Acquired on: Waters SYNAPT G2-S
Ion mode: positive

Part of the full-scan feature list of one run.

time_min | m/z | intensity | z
2.20 | 255.065 | 2.1e4 | -
2.22 | 238.105 | 2.5e4 | 1
2.22 | 216.123 | 2.4e4 | 1
2.22 | 319.126 | 2.1e4 | -
2.22 | 438.238 | 1.5e4 | -
2.27 | 206.079 | 2.6e4 | -
2.27 | 109.065 | 1.2e4 | -
2.29 | 121.029 | 9.2e3 | -
2.31 | 130.065 | 1.6e5 | -
2.31 | 233.092 | 4.0e4 | -
2.31 | 158.060 | 1.0e4 | -
2.31 | 357.152 | 7.9e3 | -
2.32 | 452.155 | 1.4e4 | -
2.32 | 259.097 | 1.2e4 | -
2.34 | 182.129 | 1.5e5 | 1
2.36 | 257.081 | 1.6e5 | 1
2.36 | 270.079 | 5.0e4 | 1
2.36 | 190.123 | 3.4e4 | 1
2.36 | 455.095 | 1.7e4 | 1
2.36 | 433.113 | 1.4e4 | 1
2.41 | 208.095 | 6.2e4 | -
2.41 | 186.113 | 2.3e4 | -
2.41 | 226.144 | 2.2e4 | 1
2.41 | 248.126 | 1.6e4 | -
2.41 | 266.136 | 1.4e4 | 1
2.45 | 447.092 | 2.9e5 | 1
2.45 | 271.060 | 1.7e5 | 1
2.45 | 477.103 | 2.3e4 | -
2.45 | 433.113 | 1.2e4 | -
2.47 | 503.118 | 4.3e4 | 1
2.47 | 255.065 | 1.3e4 | 1
2.49 | 344.207 | 1.2e4 | 1
2.51 | 316.212 | 2.4e4 | 1
2.51 | 226.155 | 1.3e4 | -
2.52 | 371.176 | 1.8e4 | -
2.52 | 234.149 | 1.1e4 | 1
2.54 | 273.076 | 4.6e5 | 1
2.54 | 449.108 | 2.4e5 | 1
2.54 | 230.139 | 2.7e4 | 1
2.54 | 471.090 | 1.5e4 | 1
2.54 | 252.121 | 1.5e4 | 1
2.54 | 107.049 | 8.7e3 | -
2.59 | 316.212 | 3.4e4 | 1
2.64 | 202.123 | 1.2e4 | -
2.66 | 266.137 | 8.4e3 | -
2.68 | 271.060 | 5.4e4 | 1
2.68 | 239.139 | 2.7e4 | 1
2.68 | 134.097 | 1.6e4 | -
2.68 | 305.111 | 1.5e4 | -
2.68 | 264.121 | 1.3e4 | 1
2.74 | 191.118 | 7.9e3 | -
2.76 | 289.116 | 3.1e4 | 1
2.77 | 220.064 | 8.0e4 | 1
2.77 | 230.079 | 2.2e4 | -
2.77 | 145.991 | 2.0e4 | -
2.77 | 105.070 | 1.1e4 | -
2.77 | 252.160 | 1.1e4 | 1
2.77 | 208.097 | 9.7e3 | -
2.77 | 133.065 | 9.0e3 | -
2.79 | 255.065 | 5.2e4 | 1
2.81 | 267.137 | 1.5e4 | -
2.88 | 309.145 | 2.9e4 | -
2.91 | 177.164 | 4.9e4 | 1
2.91 | 411.199 | 3.5e4 | 1
2.91 | 271.060 | 1.6e4 | 1
2.91 | 121.101 | 8.4e3 | 1
2.95 | 273.076 | 2.0e5 | 1
2.95 | 471.089 | 1.9e4 | 1
2.95 | 449.108 | 1.2e4 | -
2.95 | 466.134 | 9.3e3 | -
2.96 | 118.065 | 1.2e4 | -
2.96 | 146.060 | 1.1e4 | -
3.01 | 186.113 | 1.2e4 | 1
3.03 | 240.121 | 9.5e3 | -
3.03 | 200.128 | 9.4e3 | -
3.08 | 436.160 | 6.7e4 | 1
3.08 | 243.102 | 4.8e4 | 1
3.08 | 441.115 | 3.1e4 | -
3.08 | 383.112 | 1.5e4 | -
3.08 | 416.264 | 1.4e4 | 1
3.08 | 206.081 | 1.2e4 | -
3.09 | 131.049 | 2.6e5 | 1
3.09 | 103.055 | 1.3e5 | 1
3.09 | 435.113 | 6.9e4 | 1
3.09 | 228.063 | 5.1e4 | 1
3.09 | 654.176 | 2.7e4 | 1
3.09 | 449.102 | 2.0e4 | 1
3.09 | 118.066 | 1.3e4 | -
3.09 | 212.090 | 8.3e3 | 1
3.13 | 273.076 | 8.2e3 | 1
3.15 | 297.145 | 5.1e4 | 1
3.15 | 319.126 | 2.6e4 | 1
3.15 | 192.102 | 7.9e3 | -
3.18 | 243.102 | 1.2e5 | 1
3.18 | 383.113 | 8.5e4 | 1
3.18 | 436.160 | 8.0e4 | 1
3.18 | 441.115 | 4.3e4 | 1
3.18 | 308.105 | 2.5e4 | -
3.18 | 419.134 | 2.5e4 | 1
3.18 | 123.044 | 2.2e4 | -
3.18 | 457.086 | 1.3e4 | 1
3.18 | 107.050 | 1.2e4 | -
3.18 | 267.102 | 1.2e4 | 1
3.18 | 309.111 | 1.2e4 | -
3.18 | 365.102 | 9.3e3 | 1
3.18 | 133.065 | 8.1e3 | -
3.23 | 278.137 | 1.3e4 | 1
3.23 | 372.238 | 1.2e4 | 1
3.36 | 239.139 | 1.5e4 | 1
3.50 | 150.092 | 2.0e4 | -
3.53 | 216.139 | 4.0e4 | 1
3.53 | 201.115 | 8.1e3 | 1
3.55 | 245.096 | 5.2e4 | 1
3.58 | 519.113 | 4.0e4 | 1
3.58 | 175.148 | 2.1e4 | 1
3.58 | 409.183 | 2.1e4 | 1
3.58 | 271.060 | 9.3e3 | 1
3.74 | 303.132 | 1.7e4 | -
3.75 | 270.170 | 1.1e5 | 1
3.75 | 252.160 | 8.1e4 | 1
3.75 | 292.152 | 5.2e4 | 1
3.75 | 177.128 | 2.0e4 | 1
3.75 | 293.136 | 8.1e3 | 1
3.75 | 135.117 | 8.1e3 | 1
3.82 | 234.149 | 1.3e4 | 1
4.07 | 397.183 | 3.0e4 | 1
4.07 | 195.138 | 1.8e4 | 1
4.44 | 299.055 | 1.2e4 | 1
4.51 | 255.065 | 4.3e4 | 1
4.71 | 445.113 | 1.9e4 | 1
4.71 | 269.081 | 8.7e3 | 1
5.21 | 271.096 | 1.1e4 | 1
5.21 | 447.129 | 8.0e3 | 1
5.36 | 251.162 | 6.4e4 | -
5.51 | 298.202 | 1.5e4 | -
5.53 | 705.381 | 4.1e4 | 1
5.55 | 374.254 | 2.6e4 | -
5.63 | 344.153 | 1.1e4 | -
5.71 | 461.108 | 1.1e4 | -
5.75 | 285.076 | 8.4e3 | -
5.78 | 398.254 | 2.5e4 | -
5.85 | 1166.264 | 1.6e5 | -
5.85 | 1166.147 | 1.5e5 | -
5.85 | 1097.666 | 1.3e5 | -
5.85 | 1097.724 | 1.3e5 | -
5.85 | 1097.608 | 1.1e5 | -
5.85 | 1097.783 | 1.1e5 | -
5.85 | 1097.839 | 1.1e5 | -
5.85 | 1166.331 | 1.1e5 | -
5.85 | 1166.206 | 1.0e5 | -
5.85 | 1036.795 | 1.0e5 | -
5.85 | 1036.740 | 1.0e5 | -
5.85 | 1097.901 | 9.2e4 | -
5.85 | 1036.684 | 9.1e4 | -
5.85 | 1166.081 | 8.0e4 | -
5.85 | 1166.457 | 8.0e4 | -
5.85 | 1036.628 | 7.7e4 | -
5.85 | 1097.960 | 7.6e4 | 1
5.85 | 982.172 | 7.5e4 | -
5.85 | 1097.489 | 7.0e4 | -
5.85 | 982.280 | 6.6e4 | -
5.85 | 1036.575 | 6.5e4 | 3
5.85 | 1166.017 | 6.4e4 | 2
5.85 | 1037.018 | 6.3e4 | -
5.85 | 982.332 | 6.3e4 | -
5.85 | 982.440 | 5.4e4 | -
5.85 | 1037.074 | 4.9e4 | -
5.85 | 1036.517 | 4.9e4 | 3
5.85 | 982.120 | 4.9e4 | -
5.85 | 1097.430 | 4.5e4 | -
5.85 | 1098.076 | 4.1e4 | -
5.85 | 1097.371 | 3.6e4 | -
5.85 | 982.069 | 3.5e4 | -
5.85 | 982.544 | 3.2e4 | -
5.85 | 933.116 | 3.1e4 | -
5.85 | 933.165 | 3.1e4 | -
5.85 | 1037.129 | 3.0e4 | -
5.85 | 933.216 | 3.0e4 | -
5.85 | 933.316 | 2.8e4 | -
5.85 | 1098.134 | 2.7e4 | -
5.85 | 982.015 | 2.7e4 | -
5.85 | 933.267 | 2.7e4 | -
5.85 | 982.594 | 2.5e4 | -
5.85 | 1098.196 | 2.4e4 | -
5.85 | 1097.311 | 2.2e4 | 1
5.85 | 933.367 | 2.2e4 | -
5.85 | 933.065 | 2.0e4 | -
5.85 | 933.014 | 1.9e4 | -
5.85 | 933.418 | 1.8e4 | -
5.85 | 1165.831 | 1.7e4 | 1
5.85 | 1099.900 | 1.3e4 | -
5.85 | 888.825 | 1.2e4 | -
5.85 | 1168.703 | 1.1e4 | -
5.85 | 888.777 | 1.1e4 | -
5.85 | 1099.661 | 1.0e4 | -
5.85 | 1168.394 | 9.3e3 | -
5.85 | 1165.765 | 9.1e3 | -
5.85 | 933.512 | 9.1e3 | -
5.85 | 1105.375 | 8.1e3 | -
5.87 | 1100.191 | 2.0e4 | -
